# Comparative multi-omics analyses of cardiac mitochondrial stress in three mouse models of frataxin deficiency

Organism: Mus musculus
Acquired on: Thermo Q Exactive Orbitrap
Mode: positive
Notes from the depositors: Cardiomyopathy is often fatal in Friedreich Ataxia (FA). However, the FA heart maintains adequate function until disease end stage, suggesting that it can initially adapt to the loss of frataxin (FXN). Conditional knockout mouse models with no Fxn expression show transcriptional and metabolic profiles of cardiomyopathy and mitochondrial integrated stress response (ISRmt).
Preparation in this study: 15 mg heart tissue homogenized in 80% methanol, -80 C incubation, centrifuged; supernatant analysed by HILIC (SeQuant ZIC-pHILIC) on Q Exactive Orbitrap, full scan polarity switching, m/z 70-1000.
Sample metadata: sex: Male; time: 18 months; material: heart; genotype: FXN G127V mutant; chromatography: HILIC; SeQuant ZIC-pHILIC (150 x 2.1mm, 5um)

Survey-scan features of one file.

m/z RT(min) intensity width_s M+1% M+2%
654.332 1.85 2.8e5 12 39 -
790.589 1.85 2.4e5 10 40 14
536.166 1.85 1.2e5 12 40 26
554.177 1.85 1.1e5 9 41 30
628.195 1.85 1.1e5 9 46 31
610.185 1.85 9.8e4 9 50 28
684.203 1.85 8.8e4 12 57 40
758.222 1.85 8.2e4 14 - -
637.305 1.85 5.6e4 14 46 -
371.101 1.85 5.4e4 12 - -
480.157 1.85 5.1e4 13 - -
463.131 1.85 5.0e4 11 - -
691.436 1.85 4.8e4 8 49 -
647.409 1.85 4.6e4 5 - -
600.432 1.85 2.8e4 6 - -
223.064 1.85 2.7e4 9 - -
297.083 1.85 2.2e4 5 - -
674.505 1.87 2.9e5 11 41 9
732.547 1.87 2.5e5 9 40 15
449.349 1.87 1.7e5 18 33 -
770.668 1.87 1.6e5 8 48 -
540.411 1.87 1.0e5 9 - -
537.535 1.87 7.3e4 14 35 -
542.390 1.87 5.9e4 11 - -
565.567 1.87 5.7e4 15 - -
695.359 1.87 5.1e4 10 - -
806.570 1.87 4.8e4 9 - -
713.448 1.87 4.5e4 6 - -
532.385 1.87 4.3e4 9 - -
369.085 1.87 4.2e4 15 - -
576.411 1.87 4.2e4 6 - -
832.241 1.87 4.1e4 14 - -
582.593 1.87 3.8e4 10 - -
620.437 1.87 3.4e4 11 - -
669.421 1.87 3.3e4 6 - -
757.474 1.87 3.2e4 6 - -
437.313 1.87 3.2e4 14 - -
610.625 1.87 3.1e4 10 - -
381.298 1.87 2.7e4 8 - -
603.382 1.87 2.6e4 5 - -
434.313 1.89 3.3e5 13 24 -
768.539 1.89 2.4e5 10 43 -
398.242 1.89 2.0e5 14 - -
482.369 1.89 1.9e5 10 25 -
563.377 1.89 9.8e4 10 - -
392.254 1.89 9.1e4 11 - -
682.363 1.89 7.7e4 10 36 -
474.268 1.89 6.6e4 13 - -
742.637 1.89 6.6e4 8 - -
783.663 1.89 6.4e4 6 - -
484.348 1.89 6.4e4 11 - -
414.215 1.89 5.7e4 19 - -
796.571 1.89 5.1e4 11 56 -
769.671 1.89 4.1e4 8 - -
505.411 1.89 3.8e4 18 - -
773.493 1.89 3.5e4 6 54 -
556.406 1.89 3.5e4 9 - -
425.330 1.89 3.5e4 6 - -
735.461 1.89 3.3e4 10 101 -
463.364 1.89 3.0e4 18 - -
325.201 1.89 2.9e4 9 - -
450.270 1.89 2.9e4 9 - -
686.433 1.89 2.8e4 6 - -
752.516 1.89 2.6e4 10 - -
625.396 1.89 2.4e4 9 - -
352.153 1.91 3.0e5 14 - -
327.100 1.91 7.6e4 14 - -
426.306 1.91 2.5e4 6 - -
599.264 1.93 1.1e5 10 28 -
498.364 1.93 9.0e4 14 30 -
334.202 1.93 8.3e4 13 - -
594.308 1.93 7.4e4 10 - -
437.194 1.93 6.3e4 18 - -
409.281 1.93 5.3e4 11 - -
393.265 1.93 4.3e4 13 - -
301.216 1.93 4.2e4 8 - -
119.086 1.93 3.9e4 11 - -
281.139 1.93 3.8e4 10 - -
572.327 1.93 3.2e4 6 - -
409.175 1.93 3.0e4 10 - -
440.322 1.95 2.2e5 14 25 -
473.265 1.95 2.2e5 11 - -
432.251 1.95 2.2e5 11 21 11
424.327 1.95 1.4e5 15 - -
445.247 1.95 9.4e4 14 - -
584.397 1.95 8.5e4 8 - -
483.353 1.95 7.2e4 13 - -
521.309 1.95 6.8e4 10 - -
527.661 1.95 6.7e4 18 70 -
383.269 1.95 6.7e4 10 - -
486.364 1.95 6.4e4 13 - -
589.353 1.95 5.6e4 9 - -
425.311 1.97 3.3e5 13 21 -
505.335 1.97 2.7e5 16 25 -
382.280 1.97 2.5e5 13 18 -
404.207 1.97 2.0e5 11 24 -
470.369 1.97 1.9e5 14 20 -
404.220 1.97 1.1e5 13 - -
463.267 1.97 1.0e5 14 - -
445.233 1.97 7.7e4 15 - -
804.488 1.97 6.3e4 9 58 -
528.411 1.97 6.2e4 13 - -
509.312 1.97 5.1e4 14 - -
387.235 1.97 4.9e4 11 - -
387.180 1.99 1.6e5 14 24 -
542.337 1.99 8.3e4 14 72 -
291.217 1.99 6.4e4 10 - -
353.157 1.99 5.2e4 11 - -
312.130 1.99 5.0e4 14 - -
571.688 1.99 4.6e4 10 60 -
293.196 1.99 3.5e4 8 - -
826.500 1.99 3.4e4 5 - -
716.436 2.01 2.8e5 17 73 -
760.462 2.01 1.4e5 15 75 -
306.264 2.01 1.1e5 13 - -
782.474 2.01 1.0e5 13 68 -
557.012 2.01 5.4e4 15 92 -
379.306 2.01 3.9e4 10 - -
442.312 2.01 3.6e4 11 - -
666.428 2.01 3.1e4 9 - -
316.212 2.01 2.9e4 10 - -
195.138 2.01 2.6e4 10 - -
738.448 2.03 2.3e5 17 69 -
308.243 2.03 1.0e5 14 28 -
487.299 2.03 8.0e4 14 60 -
512.986 2.03 7.4e4 9 65 -
396.104 2.03 5.9e4 19 - -
83.058 2.03 4.4e4 32 - -
498.310 2.03 3.9e4 15 82 -
170.129 2.03 3.3e4 31 - -
324.238 2.06 2.5e5 10 13 -
405.225 2.06 9.6e4 17 - -
288.253 2.06 8.7e4 13 - -
366.285 2.06 7.6e4 20 - -
428.322 2.06 6.0e4 16 - -
310.222 2.06 4.7e4 11 - -
783.478 2.06 4.5e4 11 - -
458.332 2.06 4.4e4 11 - -
354.249 2.06 2.8e4 10 - -
421.260 2.08 2.4e5 17 42 -
562.845 2.08 1.9e5 21 - -
465.286 2.08 1.1e5 18 48 -
490.323 2.08 1.0e5 13 - -
233.175 2.08 8.6e4 13 - -
235.181 2.08 6.9e4 10 - -
466.176 2.08 6.4e4 14 - -
329.193 2.08 6.3e4 9 - -
578.375 2.08 6.3e4 14 - -
401.262 2.08 6.3e4 17 - -
249.133 2.08 4.8e4 6 - -
622.400 2.08 4.2e4 14 - -
219.187 2.08 4.1e4 9 - -
114.063 2.08 4.0e4 26 - -
352.269 2.08 3.9e4 11 - -
414.306 2.08 3.8e4 6 - -
288.290 2.08 3.7e4 14 - -
585.861 2.08 3.2e4 9 - -
443.273 2.10 1.7e5 17 43 -
249.170 2.10 1.2e5 9 - -
534.349 2.10 9.7e4 14 - -
266.196 2.10 9.0e4 9 - -
400.291 2.10 8.3e4 13 - -
868.512 2.10 6.3e4 18 - -
416.249 2.10 5.2e4 8 - -
370.280 2.10 5.1e4 11 - -
271.152 2.10 4.7e4 10 - -
405.246 2.10 4.6e4 9 - -
266.160 2.10 4.5e4 5 - -
423.275 2.10 4.3e4 15 - -
356.264 2.10 3.8e4 10 - -
274.084 2.10 3.0e4 6 - -
231.159 2.10 2.6e4 5 - -
780.459 2.12 2.0e5 15 36 -
228.196 2.12 1.6e5 13 - -
696.438 2.12 1.3e5 14 32 -
446.296 2.12 1.2e5 13 - -
824.485 2.12 1.1e5 15 41 -
236.149 2.12 9.9e4 9 - -
372.223 2.12 9.5e4 9 - -
219.123 2.12 8.5e4 9 - -
307.248 2.12 7.8e4 10 - -
113.060 2.12 7.7e4 12 - -
294.228 2.12 7.2e4 14 - -
239.089 2.12 6.7e4 9 - -
740.464 2.12 5.7e4 15 - -
234.134 2.12 5.5e4 15 - -
697.362 2.12 4.8e4 14 - -
235.154 2.12 4.3e4 14 - -
629.888 2.12 4.1e4 15 - -
239.128 2.12 3.2e4 9 - -
295.211 2.12 3.0e4 9 - -
140.070 2.12 2.8e4 18 - -
232.170 2.12 2.4e4 14 - -
540.331 2.14 3.2e5 21 54 -
399.246 2.14 2.6e5 17 37 -
652.412 2.14 2.2e5 14 37 -
217.107 2.14 1.3e5 10 - -
328.197 2.14 8.9e4 10 - -
379.249 2.14 7.3e4 14 - -
207.159 2.14 6.6e4 9 - -
